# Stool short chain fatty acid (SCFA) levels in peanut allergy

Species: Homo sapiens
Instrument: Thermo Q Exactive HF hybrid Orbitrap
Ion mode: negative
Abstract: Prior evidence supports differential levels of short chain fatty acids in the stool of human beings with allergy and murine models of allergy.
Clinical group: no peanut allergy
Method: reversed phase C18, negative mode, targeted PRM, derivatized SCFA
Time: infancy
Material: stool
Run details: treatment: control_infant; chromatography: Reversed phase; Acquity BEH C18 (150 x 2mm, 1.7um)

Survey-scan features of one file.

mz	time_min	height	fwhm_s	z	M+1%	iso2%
384.8631	7.96	6.4e3	6	-	-	-
192.9324	7.96	6.2e3	5	-	-	-
193.0503	7.96	5.5e3	3	-	-	-
156.8946	7.97	6.3e3	41	-	-	-
365.8899	7.97	7.4e3	4	-	-	-
185.0815	7.98	2.2e4	4	-	-	-
298.1569	7.98	7.0e3	21	-	-	-
227.9668	7.98	5.8e3	36	-	-	-
230.9000	7.98	5.3e3	17	-	-	-
407.8728	7.99	1.0e4	23	-	-	-
390.8752	7.99	8.2e3	64	-	-	-
418.8468	7.99	5.5e3	9	-	-	-
248.0680	7.99	1.2e4	2	-	-	-
253.0697	7.99	8.7e3	3	-	-	-
207.9845	7.99	7.0e3	7	-	-	-
180.8129	7.99	6.6e3	6	-	-	-
243.0112	7.99	5.9e3	3	-	-	-
377.8446	7.99	5.7e3	6	-	-	-
237.9078	7.99	5.3e3	7	-	-	-
323.0792	8.00	1.4e4	2	-	-	-
424.8191	8.00	1.1e4	66	-	-	-
199.0021	8.00	6.4e3	12	-	-	-
209.9189	8.00	5.7e3	17	-	-	-
437.8491	8.00	1.4e4	66	-	-	-
325.9070	8.00	6.8e3	63	-	-	-
361.1513	8.00	5.8e3	2	-	-	-
229.1323	8.01	2.9e4	3	-	-	-
182.9211	8.01	2.0e4	2	-	-	-
193.9264	8.01	8.2e3	29	-	-	-
492.8065	8.01	5.8e3	9	-	-	-
159.1020	8.02	1.2e4	4	-	-	-
181.0160	8.03	1.3e4	5	-	-	-
366.0358	8.04	3.0e4	3	-	-	-
436.0225	8.04	2.8e4	5	-	-	-
174.9965	8.04	2.7e4	10	-	-	-
420.9077	8.04	2.6e4	3	-	-	-
235.9907	8.04	1.6e4	5	-	-	-
329.0284	8.05	3.4e4	5	-	-	-
323.0847	8.05	3.3e4	4	-	-	-
395.0205	8.05	3.1e4	4	-	-	-
427.9890	8.05	3.0e4	5	-	-	-
289.1004	8.05	2.5e4	5	-	-	-
361.9987	8.06	3.2e4	4	-	-	-
304.1428	8.06	3.2e4	2	-	-	-
152.0458	8.06	3.0e4	4	-	-	-
330.0505	8.06	2.7e4	2	-	-	-
325.9937	8.06	1.8e4	3	-	-	-
162.9819	8.07	1.6e4	3	-	-	-
260.0779	8.08	3.2e4	4	-	-	-
368.0350	8.08	2.5e4	4	-	-	-
176.9516	8.08	2.3e4	8	-	-	-
182.9210	8.08	1.8e4	3	-	-	-
351.9697	8.08	3.0e4	13	-	-	-
188.9328	8.09	2.9e4	116	-	-	-
448.2040	8.09	2.7e4	3	-	-	-
154.9898	8.09	1.9e4	5	-	-	-
359.8719	8.09	2.9e4	73	-	-	-
226.0064	8.09	2.6e4	1	-	-	-
298.9439	8.09	2.1e4	5	-	-	-
247.9239	8.10	2.9e4	3	-	-	-
285.0845	8.10	2.7e4	2	-	-	-
230.8871	8.10	2.2e4	4	-	-	-
345.9023	8.10	2.2e4	4	-	-	-
343.8677	8.10	1.4e4	1	-	-	-
168.0296	8.10	1.2e4	3	-	-	-
437.8493	8.10	1.4e4	3	-	-	-
248.9192	8.10	8.9e3	3	-	-	-
248.0680	8.11	2.1e4	3	-	-	-
375.8442	8.11	1.4e4	3	-	-	-
229.8739	8.11	1.2e4	2	-	-	-
166.9262	8.11	2.6e4	2	-	-	-
374.9073	8.11	2.5e4	73	-	-	-
294.0560	8.11	1.6e4	2	-	-	-
277.9147	8.11	1.6e4	3	-	-	-
252.9969	8.11	1.3e4	3	-	-	-
184.9183	8.11	1.2e4	3	-	-	-
370.8872	8.11	1.2e4	2	-	-	-
354.9579	8.11	8.7e3	2	-	-	-
225.0499	8.12	3.0e4	1	-	-	-
182.9212	8.12	2.3e4	2	-	-	-
241.8827	8.12	1.6e4	3	-	-	-
307.8911	8.12	1.2e4	4	-	-	-
265.8514	8.12	1.0e4	1	-	-	-
170.8703	8.12	9.0e3	3	-	-	-
186.9336	8.12	7.5e3	1	-	-	-
352.8726	8.12	7.5e3	2	-	-	-
189.0529	8.12	7.2e3	1	-	-	-
166.9261	8.12	2.6e4	2	-	-	-
301.9186	8.12	1.9e4	4	-	-	-
217.8657	8.12	1.6e4	4	-	-	-
207.8367	8.12	1.5e4	2	-	-	-
205.8395	8.12	1.4e4	2	-	-	-
181.0153	8.12	1.1e4	4	-	-	-
154.8978	8.12	9.8e3	2	-	-	-
443.8321	8.12	9.1e3	2	-	-	-
162.8927	8.12	7.6e3	1	-	-	-
417.9259	8.12	6.9e3	1	-	-	-
169.0500	8.12	5.6e3	2	-	-	-
302.8996	8.13	1.9e4	3	-	-	-
266.9241	8.13	1.8e4	4	-	-	-
488.8296	8.13	1.3e4	5	-	-	-
255.9510	8.13	1.3e4	2	-	-	-
339.8851	8.13	1.2e4	4	-	-	-
424.8192	8.13	1.1e4	3	-	-	-
369.9064	8.13	1.1e4	3	-	-	-
273.9189	8.13	9.7e3	2	-	-	-
157.0863	8.13	8.0e3	2	-	-	-
323.9009	8.13	7.7e3	2	-	-	-
180.8131	8.13	7.4e3	2	-	-	-
202.9608	8.13	6.8e3	2	-	-	-
365.1412	8.13	5.8e3	1	-	-	-
215.8685	8.13	2.7e4	5	-	-	-
176.8168	8.13	2.1e4	5	-	-	-
375.8786	8.13	2.0e4	5	-	-	-
361.8729	8.13	1.9e4	4	-	-	-
308.9168	8.13	1.9e4	3	-	-	-
168.9233	8.13	1.6e4	2	-	-	-
436.8780	8.13	1.2e4	3	-	-	-
320.9041	8.13	1.1e4	2	-	-	-
252.9037	8.13	1.0e4	2	-	-	-
163.9407	8.13	9.6e3	2	-	-	-
456.8622	8.13	9.6e3	2	-	-	-
180.8120	8.13	9.5e3	2	-	-	-
173.9256	8.13	9.4e3	3	-	-	-
200.9330	8.13	8.4e3	2	-	-	-
352.9199	8.13	8.4e3	3	-	-	-
221.9033	8.13	8.0e3	2	-	-	-
355.8939	8.13	7.9e3	2	-	-	-
267.1065	8.13	7.6e3	1	-	-	-
438.8747	8.13	6.7e3	2	-	-	-
228.1255	8.14	2.1e4	3	-	-	-
232.9318	8.14	2.1e4	3	-	-	-
283.9137	8.14	1.8e4	4	-	-	-
160.9754	8.14	1.6e4	5	-	-	-
334.9119	8.14	1.0e4	2	-	-	-
411.8944	8.14	9.6e3	2	-	-	-
317.0566	8.14	3.1e4	3	-	-	-
265.1094	8.14	2.3e4	3	-	-	-
379.9224	8.14	1.2e4	4	-	-	-
162.0190	8.14	1.1e4	2	-	-	-
322.0484	8.14	1.0e4	2	-	-	-
333.9388	8.16	2.6e4	244	-	-	-
174.9142	8.16	2.6e4	13	-	-	-
307.8566	8.16	2.4e4	5	-	-	-
488.8950	8.16	1.9e4	2	-	-	-
182.9882	8.16	1.8e4	4	-	-	-
385.9396	8.16	1.3e4	1	-	-	-
336.8596	8.16	1.1e4	1	-	-	-
368.0351	8.16	3.4e4	4	-	-	-
444.1285	8.16	3.1e4	2	-	-	-
174.9978	8.16	1.7e4	2	-	-	-
361.9987	8.16	3.0e4	5	-	-	-
240.9289	8.17	2.9e4	33	-	-	-
289.1004	8.17	2.8e4	5	-	-	-
180.9293	8.17	2.0e4	3	-	-	-
420.0131	8.17	2.7e4	3	-	-	-
403.8792	8.17	2.3e4	3	-	-	-
323.0848	8.18	3.2e4	4	-	-	-
427.9888	8.18	3.1e4	6	-	-	-
226.9181	8.18	2.1e4	2	-	-	-
260.0779	8.19	3.2e4	4	-	-	-
204.9563	8.19	3.1e4	5	-	-	-
436.0224	8.19	3.0e4	5	-	-	-
361.0829	8.19	2.9e4	4	-	-	-
329.1553	8.19	2.4e4	3	-	-	-
388.8746	8.19	1.6e4	13	-	-	-
355.0659	8.20	3.0e4	5	-	-	-
234.9120	8.20	2.9e4	85	-	-	-
264.0785	8.20	2.5e4	4	-	-	-
186.9291	8.20	2.2e4	64	-	-	-
304.1435	8.20	2.1e4	5	-	-	-
366.0358	8.20	3.1e4	4	-	-	-
486.1776	8.20	3.1e4	3	-	-	-
246.9367	8.21	3.3e4	19	-	-	-
317.9518	8.21	1.9e4	9	-	-	-
154.9898	8.22	2.1e4	62	-	-	-
214.8922	8.22	1.9e4	2	-	-	-
407.2812	8.22	2.8e4	2	-	-	-
226.1716	8.22	2.6e4	2	-	-	-
356.9826	8.22	1.6e4	3	-	-	-
330.1102	8.23	2.4e4	2	-	-	-
230.8871	8.23	1.9e4	1	-	-	-
310.1606	8.23	1.4e4	2	-	-	-
496.1176	8.23	1.2e4	2	-	-	-
253.9554	8.23	2.2e4	61	-	-	-
318.9795	8.23	1.7e4	4	-	-	-
320.9773	8.23	1.6e4	3	-	-	-
209.9352	8.23	1.5e4	60	-	-	-
475.2687	8.23	1.4e4	2	-	-	-
180.9298	8.23	1.1e4	4	-	-	-
154.9180	8.23	9.6e3	25	-	-	-
271.9250	8.23	8.1e3	59	-	-	-
235.8629	8.24	1.4e4	5	-	-	-
180.8125	8.24	8.2e3	4	-	-	-
348.9508	8.24	6.4e3	1	-	-	-
247.9628	8.24	9.3e3	33	-	-	-
282.9540	8.25	1.1e4	7	-	-	-
352.8728	8.25	9.3e3	14	-	-	-
226.9275	8.25	8.2e3	5	-	-	-
182.8996	8.25	8.0e3	38	-	-	-
